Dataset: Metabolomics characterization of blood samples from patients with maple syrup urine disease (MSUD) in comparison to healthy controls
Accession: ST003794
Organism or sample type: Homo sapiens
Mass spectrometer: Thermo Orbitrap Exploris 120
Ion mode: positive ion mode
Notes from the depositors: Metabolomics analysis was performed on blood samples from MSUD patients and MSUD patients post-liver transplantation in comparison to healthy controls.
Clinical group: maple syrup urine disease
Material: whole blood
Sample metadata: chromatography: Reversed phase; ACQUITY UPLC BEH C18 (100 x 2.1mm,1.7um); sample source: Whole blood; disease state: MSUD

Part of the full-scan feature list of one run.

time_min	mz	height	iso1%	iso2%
0.93	383.9830	1.1e5	-	-
0.93	111.5314	1.1e5	-	-
0.93	314.0847	1.1e6	-	-
0.93	216.0502	4.9e5	-	-
0.93	475.0520	4.7e5	20	-
0.93	134.5340	3.0e5	-	-
0.93	306.0755	2.3e5	-	-
0.93	229.9747	1.2e5	-	-
0.93	337.1604	1.2e5	-	-
0.93	73.2748	1.2e5	-	-
0.94	74.0964	1.2e6	-	-
0.94	424.1021	8.4e5	15	4
0.94	152.0318	3.2e5	-	-
0.94	381.9861	2.5e5	-	-
0.94	232.0128	2.2e5	-	-
0.94	246.9773	2.1e5	-	-
0.94	143.5392	1.9e5	-	-
0.94	231.9750	1.4e5	-	-
0.94	274.9721	1.1e5	-	-
0.94	248.1493	1.1e6	10	-
0.94	322.9928	8.4e5	9	-
0.94	362.9853	1.6e5	-	-
0.94	109.0286	1.5e5	-	-
0.95	148.0968	5.4e5	-	-
0.95	341.0033	4.7e5	11	-
0.95	258.1196	3.7e5	11	-
0.95	114.0551	1.7e5	-	-
0.95	162.0583	1.5e5	-	-
0.95	345.1153	1.1e5	-	-
0.95	118.0864	1.0e6	-	-
0.95	162.0761	4.0e5	-	-
0.95	459.6173	1.9e5	-	-
0.95	306.7473	1.9e5	-	-
0.95	132.0656	1.4e5	-	-
0.95	144.0656	1.4e5	-	-
0.95	184.0580	1.1e5	-	-
0.96	351.0588	7.8e5	12	-
0.96	73.0284	4.0e5	-	-
0.96	293.0893	2.8e5	-	-
0.96	114.9717	1.4e5	-	-
0.97	170.0653	5.1e5	17	-
0.97	266.9666	4.4e5	-	-
0.97	315.0677	1.2e5	-	-
0.97	638.1002	1.1e5	-	-
0.97	193.0680	1.4e6	12	-
0.97	385.1289	6.6e5	15	-
0.97	347.0122	2.0e5	-	-
0.97	297.1081	1.1e5	-	-
0.98	276.1013	8.0e5	10	-
0.98	111.0204	3.1e5	-	-
0.98	100.0114	2.6e5	-	-
0.98	367.0746	1.3e5	-	-
0.98	367.9913	1.8e5	-	-
0.99	98.5122	8.3e5	-	-
0.99	219.1339	4.9e5	9	-
0.99	245.0768	4.8e5	9	-
0.99	116.0708	4.3e5	-	-
0.99	349.0178	1.6e5	-	-
0.99	315.0686	1.4e5	-	-
0.99	113.0348	8.1e5	4	-
0.99	175.0313	2.7e5	-	-
0.99	166.0724	1.8e5	-	-
0.99	171.0764	1.6e5	-	-
0.99	112.0182	1.4e5	-	-
0.99	171.5340	1.1e5	-	-
1.00	118.0864	1.0e6	-	-
1.00	81.5206	4.4e5	-	-
1.00	331.0451	1.6e5	-	-
1.00	82.5371	9.6e5	-	-
1.00	162.9674	1.2e5	-	-
1.00	315.0920	1.1e5	-	-
1.01	100.5101	5.9e5	-	-
1.01	365.8834	1.2e5	-	-
1.01	315.0896	1.1e5	-	-
1.01	206.0482	4.5e5	-	-
1.01	213.1234	4.5e5	12	-
1.01	100.0759	2.4e5	-	-
1.01	118.1228	1.7e5	-	-
1.02	147.0440	7.8e5	-	-
1.02	166.0579	7.4e5	-	-
1.02	317.0843	2.6e5	-	-
1.02	204.0631	1.5e5	-	-
1.02	316.0775	1.3e5	-	-
1.02	109.5155	1.2e5	-	-
1.02	606.9203	1.2e5	-	-
1.02	68.1292	8.1e5	-	-
1.02	530.1286	2.1e5	-	-
1.02	527.0836	1.6e5	-	-
1.02	522.0773	1.2e5	-	-
1.02	123.0442	8.3e5	-	-
1.02	76.7711	7.8e5	-	-
1.02	351.5275	1.9e5	-	-
1.02	332.0570	1.2e5	-	-
1.03	147.0441	1.3e6	12	-
1.03	338.6427	2.5e5	-	-
1.03	473.1766	2.3e5	-	-
1.03	264.1449	2.2e5	-	-
1.03	91.0276	2.2e5	-	-
1.03	363.1551	2.1e5	-	-
1.03	126.9721	1.4e5	-	-
1.04	335.0432	8.9e5	38	-
1.04	308.0692	6.2e5	-	-
1.04	352.0808	6.2e5	-	-
1.04	119.0493	6.1e5	-	-
1.04	68.3509	4.0e5	-	-
1.04	77.0205	2.9e5	-	-
1.04	89.5069	2.4e5	-	-
1.04	99.5313	9.3e5	-	-
1.04	333.5391	6.0e5	37	57
1.04	81.5207	5.0e5	-	-
1.04	666.0711	4.9e5	-	-
1.04	374.2398	4.7e5	-	-
1.04	632.6345	4.3e5	-	-
1.04	486.1125	3.9e5	-	-
1.04	184.0879	2.7e5	-	-
1.04	200.1281	2.7e5	-	-
1.04	584.3071	2.6e5	-	-
1.04	361.2223	1.7e5	-	-
1.04	961.2072	1.2e5	-	-
1.05	640.1168	8.1e5	44	-
1.05	231.0436	2.7e5	-	-
1.05	938.7097	1.8e5	-	-
1.05	105.3027	1.3e5	-	-
1.05	309.0784	1.1e6	-	-
1.05	307.5684	9.1e5	-	-
1.05	404.2360	4.8e5	-	-
1.05	187.6235	4.8e5	-	-
1.05	77.0208	3.4e5	-	-
1.05	480.5861	3.4e5	-	-
1.05	172.9773	3.2e5	-	-
1.05	276.5651	3.0e5	-	-
1.05	306.0760	3.0e5	-	-
1.05	102.0341	2.8e5	-	-
1.05	177.0327	2.5e5	-	-
1.05	158.0029	2.5e5	-	-
1.05	108.5177	2.5e5	-	-
1.05	625.6398	1.7e5	-	-
1.06	339.0561	1.0e6	-	-
1.06	177.1022	9.5e5	-	-
1.06	84.0439	8.6e5	-	-
1.06	326.5583	8.2e5	-	-
1.06	355.0739	8.2e5	-	-
1.06	205.1183	7.7e5	-	-
1.06	76.8963	7.0e5	-	-
1.06	538.1276	6.1e5	-	-
1.06	307.5617	4.3e5	48	-
1.06	381.0896	4.1e5	-	-
1.06	179.0488	3.7e5	-	-
1.06	409.0845	3.2e5	-	-
1.06	329.1594	2.9e5	-	-
1.06	170.0964	2.3e5	-	-
1.06	508.1960	2.3e5	-	-
1.06	959.1640	1.7e5	-	-
1.06	140.9958	1.7e5	-	-
1.06	299.5681	1.7e5	-	-
1.06	269.5672	9.1e5	-	-
1.06	242.5620	7.0e5	-	-
1.06	76.7705	5.8e5	-	-
1.06	235.0209	2.9e5	-	-
1.06	946.1932	2.8e5	-	-
1.06	84.0450	2.1e5	-	-
1.07	249.0540	8.3e5	-	-
1.07	68.3510	6.1e5	-	-
1.07	336.0405	4.9e5	-	-
1.07	298.0780	4.5e5	-	-
1.07	153.2909	4.2e5	-	-
1.07	633.1333	2.9e5	-	-
1.07	83.0379	1.8e5	-	-
1.07	73.2748	1.5e5	-	-
1.07	331.5415	5.9e5	-	-
1.07	276.0688	4.8e5	-	-
1.07	143.9969	4.0e5	-	-
1.07	625.1393	3.3e5	-	-
1.07	335.5440	3.3e5	-	-
1.07	243.0434	2.6e5	-	-
1.07	299.5683	2.4e5	-	-
1.07	637.6186	2.4e5	108	-
1.07	90.5070	2.1e5	-	-
1.07	322.0771	1.5e6	15	-
1.07	639.6153	1.3e6	-	-
1.07	333.5390	6.6e5	-	-
1.07	667.0777	4.0e5	-	-
1.07	309.5800	3.9e5	-	-
1.07	958.1618	3.8e5	-	-
1.07	177.0333	3.0e5	-	-
1.07	303.0314	2.8e5	-	-
1.07	466.5187	2.5e5	-	-
1.08	632.1330	9.8e5	-	-
1.08	327.0544	3.4e5	-	-
1.08	100.0141	1.4e5	-	-
1.08	219.1339	1.4e5	-	-
1.08	177.0870	4.8e5	-	-
1.08	245.0590	2.1e5	-	-
1.08	279.1007	1.6e5	-	-
1.09	364.1172	7.7e5	20	-
1.09	307.0202	2.8e5	-	-
1.09	71.0291	1.9e5	-	-
1.09	425.2144	1.4e5	-	-
1.09	248.1494	6.0e5	-	-
1.09	651.1061	4.2e5	-	-
